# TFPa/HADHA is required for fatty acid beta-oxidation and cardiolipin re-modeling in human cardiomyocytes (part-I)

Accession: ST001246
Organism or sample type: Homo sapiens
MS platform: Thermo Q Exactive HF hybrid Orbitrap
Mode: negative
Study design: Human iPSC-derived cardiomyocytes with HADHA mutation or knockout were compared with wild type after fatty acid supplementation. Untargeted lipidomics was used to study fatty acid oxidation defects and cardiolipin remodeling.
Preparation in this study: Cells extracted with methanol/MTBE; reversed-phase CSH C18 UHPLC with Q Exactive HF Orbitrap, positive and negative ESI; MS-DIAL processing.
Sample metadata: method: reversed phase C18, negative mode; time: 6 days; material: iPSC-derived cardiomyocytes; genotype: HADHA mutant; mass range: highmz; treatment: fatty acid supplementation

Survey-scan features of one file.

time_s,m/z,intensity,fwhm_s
252,1387.795,1.9e4,3
252,1505.721,5.5e4,2
252,1849.867,2.3e4,2
252,1451.033,2.2e4,3
252,1237.697,1.0e5,3
252,1393.704,5.8e4,2
253,1247.725,1.0e5,3
253,1647.085,9.0e4,2
253,1201.718,8.4e4,2
253,1568.056,6.9e4,3
253,1386.935,6.7e4,3
253,1618.080,5.8e4,1
253,1583.051,5.0e4,3
253,1343.744,4.7e4,3
253,1772.109,4.7e4,2
253,1595.059,4.3e4,3
253,1764.077,4.1e4,3
253,1642.079,3.8e4,2
253,1520.041,3.8e4,2
253,1669.047,3.7e4,3
253,1544.041,3.7e4,3
253,1622.091,3.3e4,3
253,1640.066,3.1e4,2
253,1541.046,3.0e4,3
253,1586.015,2.8e4,1
253,1329.728,2.7e4,3
253,1420.074,2.6e4,3
253,1284.725,2.5e4,3
253,1544.870,2.5e4,3
253,1297.876,2.5e4,2
253,1740.035,2.5e4,9
253,1272.850,2.5e4,3
253,1606.030,2.4e4,3
253,1533.042,2.3e4,3
253,1794.091,2.1e4,2
253,1680.075,2.1e4,4
253,1475.710,1.8e4,1
253,1759.072,1.8e4,3
253,1758.100,1.8e4,2
253,1578.498,1.7e4,2
253,1598.089,1.3e5,2
253,1976.257,1.3e5,2
253,1581.035,3.2e4,3
253,1704.064,2.5e4,4
253,1577.084,1.9e4,3
253,1501.048,3.4e4,3
253,1547.838,3.3e4,2
253,1264.717,2.5e4,4
253,1448.023,1.7e4,3
253,1750.059,1.6e4,1
253,1283.722,3.1e4,3
253,1638.050,2.9e4,3
253,1624.105,2.5e4,3
253,1535.034,1.9e4,3
253,1548.312,3.8e4,3
253,1612.076,3.1e4,3
254,1594.050,6.2e4,3
254,1567.060,5.1e4,3
254,1757.130,2.6e4,2
254,1474.088,7.9e4,3
254,1559.054,7.0e4,3
254,1734.068,4.0e4,3
254,1706.078,3.6e4,4
254,1621.084,3.0e4,3
254,1673.104,2.5e4,3
254,1601.102,2.5e4,2
254,1766.086,2.1e4,3
254,1498.040,1.9e4,3
254,1689.992,1.7e4,3
254,1710.999,1.7e4,2
254,1652.062,1.3e5,3
254,1666.081,9.7e4,3
254,1628.011,7.4e4,3
254,1655.044,6.8e4,3
254,1586.085,6.2e4,2
254,1674.036,2.8e4,3
254,1756.122,2.3e4,2
254,1556.098,1.9e4,2
254,1651.005,1.8e4,3
254,1477.047,1.0e5,2
254,1592.038,8.2e4,3
254,1611.077,4.8e4,3
254,1686.095,4.1e4,3
254,1728.051,3.3e4,3
254,1605.022,2.4e4,4
254,1648.043,2.0e4,1
254,1578.094,1.8e4,3
254,1608.063,6.1e4,2
254,1749.091,1.8e4,3
254,1750.069,1.7e4,2
255,1585.070,4.8e4,3
255,1607.048,3.2e4,6
255,1277.714,9.1e4,3
255,1243.744,5.8e4,3
255,1302.763,5.6e4,3
255,1304.732,2.7e4,3
256,1242.742,1.4e5,3
256,1301.760,7.7e4,3
256,1323.744,2.1e4,3
256,1287.754,3.3e4,5
256,1244.748,1.9e4,3
256,1656.056,1.1e5,6
256,1738.059,2.4e4,5
257,1527.065,5.7e4,4
257,1657.061,9.8e4,7
257,1529.074,3.0e4,3
257,1288.770,1.9e4,2
257,1205.754,1.0e5,5
257,1800.013,2.3e4,3
258,1645.055,4.6e4,5
258,1824.061,3.3e4,3
258,1699.055,2.3e4,2
258,1563.049,8.8e4,3
258,1553.079,3.2e4,2
258,1801.021,2.1e4,3
258,1667.028,1.9e4,3
258,1692.040,6.5e4,2
258,1640.087,6.4e4,5
258,1620.045,2.3e4,3
258,1643.021,1.7e4,3
259,1231.769,7.2e4,3
259,1792.077,3.3e4,3
259,1503.061,1.8e4,4
259,1790.068,2.1e4,4
260,1768.073,1.2e5,4
260,1589.064,1.0e5,3
260,1718.056,9.7e4,2
260,1708.091,6.8e4,2
260,1639.086,6.7e4,6
260,1878.095,3.5e4,2
260,1818.090,3.5e4,2
260,1741.036,2.9e4,9
260,1850.076,2.9e4,4
260,1732.097,2.6e4,3
260,1802.020,2.3e4,6
260,1791.067,2.1e4,5
260,1872.077,1.9e4,2
260,1820.103,6.7e4,3
260,1646.061,5.5e4,5
260,1852.055,3.8e4,2
260,1816.074,2.8e4,2
260,1668.032,2.7e4,5
260,1656.106,2.6e4,2
260,1848.041,1.9e4,2
260,1574.099,1.3e5,2
260,1710.109,8.5e4,3
260,1876.092,5.9e4,3
260,1803.027,2.1e4,7
260,1870.070,2.1e4,3
260,1602.119,1.7e4,3
261,1776.125,7.7e4,3
261,1524.085,6.2e4,2
261,1621.051,5.6e4,4
261,1571.036,2.7e4,3
261,1777.119,2.3e4,2
261,1610.071,1.0e5,3
261,1715.024,7.8e4,3
261,1765.050,7.8e4,4
261,1614.074,7.4e4,3
261,1587.043,5.3e4,3
261,1692.030,5.0e4,3
261,1826.071,4.9e4,4
261,1848.054,2.4e4,4
261,1759.028,2.4e4,4
261,1842.045,2.3e4,3
261,1523.080,2.3e4,2
261,1379.991,2.2e4,16
261,1677.085,2.0e4,4
261,1324.714,2.0e4,3
261,1709.010,2.0e4,2
261,1510.018,2.0e4,3
261,1606.131,2.0e4,2
261,1701.070,2.0e4,3
261,1538.042,1.9e4,3
261,1481.989,1.8e4,3
261,1813.066,1.7e4,3
261,1690.123,1.6e4,3
262,1564.059,1.1e5,3
262,1539.048,4.4e4,4
262,1714.016,2.4e4,3
262,1344.728,2.2e4,3
262,1555.097,1.8e4,2
262,1779.085,1.7e4,3
262,1353.751,1.2e5,3
262,1556.109,3.0e4,3
262,1367.767,8.1e4,3
262,1340.738,3.0e4,3
262,1283.701,2.3e4,3
262,1356.759,1.8e4,3
262,1955.271,1.8e4,2
262,1307.745,1.4e5,3
262,1293.729,8.2e4,3
262,1343.725,3.2e4,3
262,1323.714,2.6e4,3
262,1345.720,2.5e4,3
262,1509.011,2.2e4,3
262,1375.731,2.0e4,3
263,1247.723,3.8e4,3
263,1385.726,1.9e4,3
263,1339.734,4.1e4,3
